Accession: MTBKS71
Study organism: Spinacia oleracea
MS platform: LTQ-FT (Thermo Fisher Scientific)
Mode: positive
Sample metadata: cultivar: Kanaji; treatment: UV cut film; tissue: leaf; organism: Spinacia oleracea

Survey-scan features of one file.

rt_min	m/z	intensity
36.88	345.518	1.1e4
36.88	1163.660	9.5e3
36.88	700.361	9.1e3
36.88	325.193	8.2e3
36.88	223.482	7.0e3
36.90	921.370	2.1e4
36.90	502.575	2.0e4
36.90	425.256	2.0e4
36.90	394.881	1.9e4
36.90	861.362	1.7e4
36.90	460.692	1.7e4
36.90	691.052	1.7e4
36.90	368.556	1.4e4
36.90	394.889	1.3e4
36.90	963.296	1.3e4
36.90	381.036	1.2e4
36.90	502.587	1.2e4
36.90	1054.408	1.1e4
36.90	789.776	1.1e4
36.90	345.526	8.0e3
36.90	614.280	7.9e3
36.90	394.901	7.4e3
36.90	1104.708	6.7e3
36.93	1105.636	2.3e4
36.93	1382.030	2.2e4
36.93	1148.602	1.8e4
36.93	761.445	1.4e4
36.93	747.430	1.4e4
36.93	1026.489	1.4e4
36.93	253.080	1.3e4
36.93	1052.408	9.0e3
36.93	345.522	8.7e3
36.93	368.565	7.0e3
36.96	394.885	2.1e4
36.96	126.543	1.9e4
36.96	715.332	1.8e4
36.96	338.693	1.8e4
36.96	1353.660	1.7e4
36.96	425.261	1.6e4
36.96	460.700	1.5e4
